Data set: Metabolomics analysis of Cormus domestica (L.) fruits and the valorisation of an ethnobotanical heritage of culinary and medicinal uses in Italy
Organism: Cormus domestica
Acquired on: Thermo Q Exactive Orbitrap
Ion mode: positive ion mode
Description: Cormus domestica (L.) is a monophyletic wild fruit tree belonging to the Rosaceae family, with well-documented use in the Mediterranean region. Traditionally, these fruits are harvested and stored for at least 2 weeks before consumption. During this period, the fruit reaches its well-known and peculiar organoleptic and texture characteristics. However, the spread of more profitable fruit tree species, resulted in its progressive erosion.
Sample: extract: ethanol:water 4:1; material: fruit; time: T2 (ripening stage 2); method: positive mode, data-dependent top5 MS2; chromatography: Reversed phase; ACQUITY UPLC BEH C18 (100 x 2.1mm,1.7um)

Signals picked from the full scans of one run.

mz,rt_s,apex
296.2583,570,1.5e6
255.1928,570,9.7e5
509.3239,570,8.7e5
487.3414,570,7.2e5
338.2321,571,3.5e6
259.1902,571,3.1e6
363.1111,571,2.5e6
369.1283,571,1.9e6
310.2009,571,1.7e6
323.2193,571,1.2e6
387.0775,571,1.1e6
217.1433,571,8.0e5
403.2815,571,7.5e5
352.2477,571,7.0e5
379.0832,571,6.6e5
317.1148,572,6.6e6
324.2165,572,5.4e6
310.2351,572,2.2e6
121.0283,572,1.3e6
288.2533,572,1.3e6
481.2041,572,9.2e5
395.1376,572,8.7e5
355.2839,572,6.3e5
251.2004,573,6.9e6
377.2660,573,2.9e6
191.1792,573,1.7e6
347.2553,573,1.5e6
366.2919,574,9.2e5
339.2506,574,8.5e5
258.2790,574,4.2e6
493.3286,574,2.1e6
348.3258,575,4.5e6
91.0526,575,1.6e6
83.0816,575,1.5e6
293.2447,575,8.5e5
359.2550,575,7.8e5
361.2217,576,5.5e6
378.2486,576,1.4e6
399.1777,576,6.0e5
222.1826,577,4.4e6
293.1721,577,2.8e6
495.3446,577,1.7e6
291.1928,577,1.5e6
145.0494,577,6.3e6
293.2086,578,6.0e6
285.2422,578,2.9e6
271.2265,578,1.6e6
287.1980,580,1.4e6
423.3081,580,6.9e5
102.1276,581,7.3e6
365.2660,581,4.4e6
473.3622,581,2.3e6
455.3516,581,1.7e6
157.0833,581,1.6e6
173.0781,581,1.2e6
217.1042,581,1.1e6
275.1979,581,6.4e5
203.0448,581,6.0e5
303.1694,582,1.8e6
235.1666,582,1.0e6
141.9584,583,2.0e6
265.1772,583,1.5e6
185.1144,583,1.5e6
379.2817,583,1.3e6
425.2873,583,7.0e5
298.2740,583,7.0e5
305.2448,583,6.4e5
313.2735,584,2.2e6
467.3492,584,1.9e6
299.2579,584,1.2e6
281.2473,584,9.0e5
347.2189,584,8.9e5
320.2558,585,5.9e6
342.3000,585,4.3e6
280.2633,585,1.9e6
214.2163,585,1.6e6
419.3131,585,6.2e5
315.1929,585,6.7e6
290.2324,585,4.7e6
310.2374,585,3.0e6
291.1929,585,2.9e6
231.1588,585,2.7e6
349.2345,585,2.2e6
255.2316,585,1.4e6
318.2636,585,1.3e6
139.1116,585,1.3e6
511.3393,585,1.2e6
228.2320,585,1.1e6
345.2034,585,8.8e5
411.0932,585,6.9e5
121.1010,585,6.8e5
407.2764,585,6.6e5
361.2709,586,4.5e6
283.1489,586,4.2e6
305.1308,586,3.7e6
339.2892,586,2.7e6
277.2157,586,1.4e6
356.3156,586,6.6e5
255.1929,586,6.5e5
478.2820,587,2.5e6
456.2689,587,2.3e6
434.2559,587,1.9e6
453.7912,587,1.8e6
431.7783,587,1.1e6
107.0701,587,1.1e6
435.2717,587,6.8e5
522.3081,588,2.6e6
500.2950,588,2.4e6
519.8307,588,1.9e6
479.2985,588,8.1e5
111.1167,589,5.5e6
304.2480,589,4.3e6
287.2215,589,3.2e6
439.3392,589,7.3e5
192.0864,589,6.3e5
330.3363,589,3.4e6
313.2347,589,3.0e6
209.1898,589,7.9e5
159.0651,589,6.3e5
319.2241,590,5.4e6
471.3465,590,2.4e6
315.1564,590,2.4e6
393.2607,590,1.5e6
335.2190,590,1.3e6
143.0701,590,9.3e5
463.3390,590,7.4e5
525.3547,591,4.7e6
279.2316,591,3.5e6
357.2609,591,3.4e6
453.3354,591,8.1e5
320.2557,592,2.9e6
401.2870,592,2.8e6
297.2035,592,2.4e6
113.0959,592,1.1e6
365.3026,592,6.7e5
347.2190,592,6.4e5
551.3186,593,6.1e6
145.0493,593,5.4e6
419.2401,593,3.9e6
302.3051,593,3.3e6
312.2531,593,3.0e6
395.2765,593,2.0e6
183.1015,593,1.9e6
375.2141,593,1.6e6
445.3134,593,1.6e6
226.1587,593,1.3e6
481.3650,593,1.1e6
463.2663,593,6.2e6
595.3445,593,5.1e6
311.1261,593,3.4e6
458.3109,593,8.4e5
639.3708,594,6.5e6
507.2925,594,5.8e6
683.3972,594,5.3e6
121.0646,594,2.4e6
546.3632,594,2.0e6
590.3894,594,1.9e6
634.4156,594,1.9e6
502.3370,594,1.3e6
165.0909,594,1.2e6
727.4234,595,3.8e6
421.2345,595,2.5e6
771.4492,595,2.4e6
397.2194,595,2.2e6
678.4417,595,2.0e6
722.4677,595,1.6e6
766.4934,595,1.4e6
435.3078,595,7.5e5
187.0573,595,6.9e5
270.9101,595,6.1e5
371.3264,596,5.4e6
472.3629,596,4.7e6
353.2660,596,3.6e6
441.2455,596,2.5e6
419.2315,596,2.4e6
351.2503,596,2.1e6
291.1930,596,1.9e6
271.1538,596,1.9e6
335.2553,596,1.9e6
283.2823,596,9.7e5
313.2734,596,8.8e5
304.2610,596,7.1e5
509.2874,596,4.9e6
344.3157,596,4.5e6
402.3573,596,3.9e6
458.3474,596,2.2e6
553.3133,597,5.9e6
511.3385,597,1.4e6
597.3394,598,7.3e6
641.3654,598,5.8e6
329.2085,598,4.9e6
79.0752,598,3.2e6
365.2081,599,6.6e6
360.3620,599,6.2e6
685.3918,599,4.9e6
74.3787,599,4.7e6
387.2211,599,4.2e6
729.4181,599,3.7e6
74.3774,599,3.5e6
79.2705,599,3.1e6
